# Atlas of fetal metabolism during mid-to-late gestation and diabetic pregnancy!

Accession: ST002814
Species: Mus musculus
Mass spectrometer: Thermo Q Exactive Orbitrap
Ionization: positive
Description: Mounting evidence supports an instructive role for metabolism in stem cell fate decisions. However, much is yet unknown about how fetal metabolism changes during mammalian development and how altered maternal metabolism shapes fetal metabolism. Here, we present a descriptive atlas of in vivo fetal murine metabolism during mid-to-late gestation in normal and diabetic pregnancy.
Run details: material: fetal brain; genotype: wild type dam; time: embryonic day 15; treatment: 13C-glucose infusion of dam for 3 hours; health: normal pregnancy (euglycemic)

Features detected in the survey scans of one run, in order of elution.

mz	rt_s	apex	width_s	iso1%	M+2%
296.294	94	1.9e5	21	-	-
676.490	94	1.8e5	12	-	-
320.315	94	1.8e5	18	-	-
760.358	94	1.5e5	26	-	-
712.555	94	1.5e5	21	-	-
271.226	94	1.4e5	18	-	-
300.700	94	1.0e5	24	-	-
380.337	97	2.4e5	21	-	-
254.248	97	2.4e5	24	-	-
226.216	97	2.0e5	26	-	-
224.201	97	2.0e5	21	-	-
391.284	97	1.9e5	30	-	-
256.372	97	1.8e5	30	-	-
537.400	97	1.8e5	18	-	-
141.137	97	1.6e5	12	-	-
135.117	97	1.5e5	27	-	-
70.820	97	1.4e5	29	-	-
81.618	97	1.4e5	18	-	-
81.069	97	1.3e5	21	-	-
589.566	101	2.0e5	24	-	-
507.488	101	1.9e5	18	-	-
196.169	101	1.8e5	33	-	-
450.378	101	1.5e5	32	-	-
294.206	101	1.1e5	21	-	-
564.708	104	2.2e5	26	-	-
70.065	104	2.0e5	26	-	-
207.159	104	1.9e5	23	-	-
332.279	104	1.7e5	12	-	-
390.320	104	1.6e5	24	-	-
242.211	104	1.5e5	15	-	-
261.221	104	1.5e5	12	-	-
280.328	104	1.5e5	14	-	-
299.443	104	1.4e5	35	-	-
97.100	104	1.2e5	15	-	-
544.339	107	2.1e5	17	-	-
228.195	107	1.6e5	38	-	-
183.149	107	1.6e5	14	-	-
502.294	107	1.6e5	20	-	-
329.279	107	1.2e5	18	-	-
169.122	107	1.0e5	20	-	-
494.323	109	2.5e5	20	-	-
109.101	109	2.3e5	24	-	-
282.208	109	2.3e5	15	-	-
272.258	109	2.1e5	17	-	-
483.487	109	2.0e5	21	-	-
266.205	109	1.7e5	14	-	-
432.279	109	1.5e5	12	-	-
396.310	109	1.5e5	27	-	-
149.023	109	1.4e5	33	-	-
199.180	109	1.2e5	71	-	-
207.138	112	2.2e5	18	-	-
243.206	112	2.2e5	15	-	-
216.195	112	2.0e5	11	-	-
370.294	112	1.7e5	20	-	-
226.180	112	1.6e5	27	-	-
240.159	112	1.4e5	14	-	-
209.153	112	1.0e5	27	-	-
182.139	115	2.0e5	9	-	-
244.227	115	1.9e5	12	-	-
221.170	115	1.7e5	18	-	-
158.117	115	1.5e5	24	-	-
344.279	115	1.4e5	12	-	-
193.143	115	1.2e5	12	-	-
348.310	115	1.0e5	37	-	-
299.363	115	8.9e4	18	-	-
239.175	118	2.1e5	12	-	-
230.140	118	2.0e5	21	-	-
198.149	118	2.0e5	24	-	-
186.112	118	1.8e5	12	-	-
226.143	121	1.6e5	18	-	-
220.154	121	1.4e5	12	-	-
218.138	121	1.0e5	33	-	-
125.096	121	9.9e4	21	-	-
199.148	121	9.7e4	15	-	-
134.117	121	8.6e4	18	-	-
114.092	124	2.4e5	37	-	-
280.215	124	1.5e5	15	-	-
383.326	127	1.4e5	37	-	-
194.117	127	1.4e5	225	-	-
591.363	127	1.1e5	28	-	-
217.154	127	1.0e5	38	-	-
125.071	127	1.0e5	30	-	-
377.345	127	7.0e4	19	-	-
462.297	130	2.1e5	15	-	-
359.315	130	9.8e4	25	-	-
383.217	130	7.0e4	144	-	-
162.112	130	6.0e4	31	-	-
391.283	130	5.0e4	44	-	-
280.384	134	9.1e4	19	-	-
130.086	134	9.0e4	44	-	-
251.102	134	8.0e4	47	-	-
156.102	137	9.0e4	66	-	-
174.022	137	7.1e4	48	-	-
168.123	137	6.4e4	25	-	-
112.087	137	5.9e4	70	-	-
173.128	140	2.4e5	31	-	-
208.154	140	2.1e5	28	-	-
136.061	140	1.2e5	38	-	-
579.368	140	9.7e4	25	45	-
100.076	140	9.2e4	38	-	-
784.385	140	6.9e4	19	-	-
313.175	140	5.8e4	157	-	-
217.107	140	4.8e4	154	-	-
86.061	143	9.3e4	48	-	-
509.184	143	8.8e4	41	30	-
768.553	143	4.1e4	25	-	-
134.081	143	3.0e4	41	-	-
132.102	146	9.4e4	29	-	-
212.105	146	6.2e4	38	-	-
190.050	146	5.4e4	44	-	-
194.076	146	5.3e4	44	-	-
207.124	146	5.1e4	86	-	-
142.086	146	4.5e4	141	-	-
301.106	146	3.8e4	25	-	-
282.309	146	3.7e4	23	-	-
179.063	146	3.3e4	125	-	-
193.072	146	3.3e4	35	-	-
402.070	146	2.8e4	32	-	-
180.065	146	2.3e4	35	-	-
157.097	149	2.6e4	142	-	-
282.157	152	1.0e5	20	-	-
404.326	152	8.3e4	16	-	-
161.092	152	4.9e4	38	-	-
123.060	152	4.7e4	19	-	-
201.086	152	4.0e4	20	-	-
243.097	152	4.0e4	32	-	-
233.150	152	2.7e4	32	-	-
124.097	152	2.2e4	29	-	-
160.097	156	1.1e5	64	-	-
212.175	156	8.2e4	70	-	-
102.055	156	7.4e4	39	-	-
150.058	156	6.6e4	32	-	-
154.050	156	5.7e4	29	-	-
304.299	156	3.4e4	38	-	-
194.138	156	3.1e4	106	-	-
206.048	156	2.5e4	90	-	-
74.061	156	2.3e4	109	-	-
246.170	159	2.1e5	48	-	-
212.177	159	1.1e5	26	-	-
146.980	159	9.0e4	58	-	-
304.211	159	7.7e4	54	-	-
159.113	159	6.6e4	67	-	-
123.020	159	5.8e4	29	-	-
170.092	159	4.7e4	35	-	-
127.050	159	4.5e4	32	-	-
176.128	159	3.3e4	29	-	-
124.052	159	3.2e4	26	-	-
434.335	159	2.3e4	22	-	-
193.117	159	2.1e4	23	-	-
144.982	162	2.0e5	48	-	-
148.042	162	2.0e5	39	-	-
380.086	162	9.4e4	51	-	-
176.037	162	8.7e4	39	-	-
212.105	162	5.8e4	13	-	-
213.094	162	5.6e4	83	-	-
123.071	162	4.6e4	19	-	-
177.066	162	2.6e4	26	-	-
74.097	162	2.0e4	123	-	-
234.133	165	1.1e5	64	-	-
262.024	165	7.6e4	39	-	-
266.138	165	6.5e4	42	-	-
147.076	165	5.6e4	29	-	-
445.164	165	4.6e4	84	-	-
123.069	165	4.1e4	29	-	-
183.101	165	3.3e4	58	-	-
189.113	165	2.8e4	129	-	-
309.326	168	1.5e5	51	24	-
212.127	168	1.0e5	19	-	-
259.165	168	3.0e4	58	-	-
216.066	168	2.0e4	64	-	-
104.043	168	1.9e4	113	-	-
212.012	171	1.1e5	55	-	-
148.133	171	6.6e4	38	-	-
271.074	171	4.9e4	35	-	-
136.021	171	4.7e4	90	-	-
115.050	171	3.5e4	26	-	-
247.173	171	2.9e4	35	-	-
219.080	171	1.8e4	38	-	-
225.123	171	1.3e4	68	-	-
212.059	175	9.7e4	16	-	-
232.191	175	2.8e4	51	-	-
173.081	175	2.0e4	113	-	-
130.050	175	1.5e4	16	-	-
146.008	175	1.4e4	26	-	-
275.090	175	1.4e4	52	-	-
286.103	178	1.1e5	39	-	-
104.059	178	1.4e4	58	-	-
104.099	178	1.4e4	77	-	-
168.065	181	2.2e5	32	10	-
150.055	181	3.8e4	32	-	-
297.144	181	2.6e4	55	-	-
232.142	181	2.3e4	48	-	-
462.150	181	2.3e4	29	-	-
237.171	181	1.9e4	45	-	-
234.065	181	1.9e4	39	-	-
181.053	181	1.6e4	29	-	-
234.200	181	1.4e4	29	-	-
232.059	184	2.7e4	42	-	-
229.082	184	2.0e4	36	-	-
85.028	184	1.6e4	32	-	-
